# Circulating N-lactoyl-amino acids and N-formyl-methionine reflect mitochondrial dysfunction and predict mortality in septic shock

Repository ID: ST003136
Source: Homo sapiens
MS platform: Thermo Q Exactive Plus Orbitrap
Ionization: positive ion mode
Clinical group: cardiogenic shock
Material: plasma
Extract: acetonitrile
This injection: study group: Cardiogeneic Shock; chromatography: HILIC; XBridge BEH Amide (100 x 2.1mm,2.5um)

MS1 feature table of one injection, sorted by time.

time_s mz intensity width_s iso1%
378 377.991 1.6e4 11 -
378 416.958 1.6e4 13 -
378 310.022 1.3e4 7 -
378 262.913 1.2e4 9 -
378 331.002 1.1e4 98 -
378 119.060 1.1e4 24 -
378 399.974 1.1e4 9 -
378 222.074 1.0e4 17 -
378 134.073 9.4e3 15 -
378 112.059 9.3e3 16 -
378 158.012 8.7e3 7 -
379 134.966 1.9e4 75 -
379 127.075 1.8e4 20 -
379 302.103 1.3e4 235 -
379 415.211 1.1e4 16 -
379 321.913 9.4e3 24 -
379 171.101 9.2e3 13 -
380 136.087 1.1e4 28 -
380 324.976 1.1e4 50 -
380 404.913 1.0e4 36 -
380 408.955 9.5e3 12 -
380 90.037 7.6e3 9 -
382 290.105 9.1e3 17 -
383 172.922 1.1e4 13 -
383 118.091 7.9e3 13 -
384 263.087 1.6e4 9 -
384 336.153 1.4e4 17 -
384 146.045 1.3e4 41 -
384 167.048 1.2e4 20 -
384 285.069 1.1e4 5 -
384 174.112 9.2e3 26 -
384 144.085 9.0e3 9 -
384 256.263 8.9e3 15 -
386 402.098 1.4e4 32 -
386 229.050 1.2e4 40 -
386 248.095 1.2e4 152 -
386 221.090 9.6e3 29 -
387 292.127 1.1e4 48 -
387 150.091 8.6e3 19 -
388 312.994 2.0e4 15 -
388 421.005 1.8e4 9 -
388 236.090 1.7e4 7 -
388 273.048 1.5e4 5 -
388 217.082 1.4e4 8 -
388 332.039 1.4e4 7 -
388 334.976 1.3e4 17 -
388 169.058 9.9e3 16 -
390 295.030 1.6e4 7 -
390 297.006 1.5e4 13 -
390 285.041 1.3e4 5 -
390 205.082 1.3e4 28 -
390 572.235 1.2e4 13 -
390 190.957 1.2e4 33 -
390 409.200 1.2e4 50 -
390 166.086 1.1e4 21 -
390 125.096 1.0e4 29 -
390 123.092 1.0e4 21 -
390 338.146 1.0e4 21 -
391 132.076 9.2e3 9 -
392 125.082 9.0e3 28 -
392 84.064 8.7e3 12 -
392 185.117 8.5e3 9 -
394 478.980 1.3e4 7 -
394 352.887 1.3e4 12 -
394 114.073 1.2e4 50 -
394 146.060 1.1e4 29 -
394 87.044 9.3e3 46 -
395 456.998 2.0e4 16 -
395 249.898 1.4e4 12 -
395 280.121 9.8e3 19 -
395 322.826 9.7e3 7 -
395 429.935 9.5e3 8 -
396 270.885 2.0e4 17 -
396 144.934 1.7e4 17 -
396 278.862 1.6e4 8 -
396 345.012 1.6e4 22 -
396 220.887 1.5e4 16 -
396 300.844 1.1e4 9 -
398 199.069 2.0e4 25 -
398 222.879 1.9e4 17 -
398 502.951 1.6e4 22 -
398 137.082 1.6e4 365 -
398 411.966 1.6e4 42 -
398 138.058 1.2e4 24 -
398 454.161 1.0e4 20 -
398 101.107 1.0e4 5 -
398 310.877 9.9e3 12 -
398 142.035 9.1e3 8 -
398 148.097 8.2e3 11 -
398 98.096 7.5e3 9 -
399 328.927 1.8e4 13 -
399 142.097 9.5e3 16 -
400 128.958 1.5e4 25 -
400 171.102 1.2e4 9 -
400 326.228 1.1e4 15 -
405 127.075 1.5e4 25 -
405 528.198 1.4e4 30 -
405 135.055 1.0e4 17 -
405 299.110 8.7e3 9 -
405 169.086 8.5e3 15 -
407 705.046 1.9e4 8 -
407 357.019 1.7e4 8 -
407 647.092 1.5e4 11 -
407 436.983 1.5e4 15 -
407 691.057 1.5e4 7 -
407 222.005 1.2e4 25 -
407 749.009 1.1e4 5 -
407 111.044 9.8e3 19 -
407 132.076 8.2e3 26 -
407 261.088 7.7e3 36 -
407 133.079 7.4e3 15 -
408 359.043 1.3e4 17 -
408 305.045 1.1e4 25 -
408 112.062 1.1e4 12 -
408 516.939 1.0e4 7 -
408 90.037 9.7e3 19 -
408 311.163 8.7e3 38 -
408 130.097 8.2e3 8 -
409 713.038 1.1e4 11 -
409 84.064 1.0e4 8 -
409 118.082 9.2e3 37 -
409 167.107 8.5e3 9 -
412 221.090 9.7e3 9 -
413 146.045 8.4e3 13 -
415 128.958 1.3e4 19 -
415 572.235 1.2e4 15 -
415 112.059 9.1e3 21 -
415 98.096 8.6e3 8 -
415 107.070 8.3e3 13 -
416 290.105 1.3e4 198 -
416 150.091 1.1e4 41 -
416 253.923 1.0e4 71 -
416 280.121 8.7e3 17 -
416 296.046 8.0e3 9 -
416 277.199 7.7e3 12 -
417 128.949 1.2e4 19 -
417 171.102 1.2e4 89 -
417 134.073 9.6e3 17 -
417 111.080 8.9e3 29 -
419 415.211 9.9e3 25 -
419 101.107 9.2e3 15 -
419 279.903 8.4e3 12 -
420 466.984 1.1e4 12 -
420 365.105 8.8e3 15 -
420 133.079 8.5e3 37 -
423 77.070 7.9e3 17 -
424 124.024 8.8e3 21 -
424 125.082 7.7e3 7 -
425 100.059 9.3e3 24 -
425 153.102 8.2e3 8 -
427 128.958 1.3e4 24 -
427 119.060 1.1e4 15 -
427 234.911 1.0e4 11 -
427 96.081 8.6e3 13 -
428 326.228 1.3e4 42 -
428 167.048 9.8e3 34 -
428 98.096 9.4e3 9 -
429 123.092 9.0e3 11 -
431 172.922 1.0e4 49 -
432 167.093 9.5e3 15 -
432 130.097 9.5e3 15 -
432 404.913 8.9e3 17 -
433 268.998 1.1e4 9 -
433 87.046 9.2e3 46 -
435 227.175 1.1e4 32 -
436 188.958 1.5e4 290 -
436 308.116 1.1e4 87 -
436 123.080 8.9e3 13 -
436 94.930 8.4e3 8 -
437 112.061 1.3e4 30 -
437 268.915 9.2e3 12 -
437 226.930 9.0e3 37 -
437 142.097 7.5e3 11 -
439 247.004 1.8e4 190 -
439 98.043 1.0e4 16 -
439 222.005 9.2e3 15 -
439 142.035 9.2e3 36 -
439 139.988 8.7e3 17 -
439 118.091 8.6e3 24 -
440 128.958 1.4e4 24 -
440 166.086 1.1e4 33 -
440 280.162 1.0e4 34 -
440 350.111 9.3e3 17 -
440 153.102 7.9e3 12 -
441 140.071 1.2e4 116 -
442 324.976 1.2e4 119 -
442 528.198 1.1e4 19 -
444 127.075 1.6e4 29 -
444 228.196 1.4e4 383 -
444 403.151 1.2e4 22 -
444 146.060 1.2e4 34 -
444 125.060 9.6e3 29 -
445 221.090 1.1e4 83 -
445 165.066 1.1e4 24 -
445 169.086 1.0e4 16 -
445 178.059 8.9e3 9 -
446 135.055 1.2e4 48 -
448 316.188 1.5e4 82 -
448 160.097 8.0e3 15 -
449 123.941 1.4e4 116 -
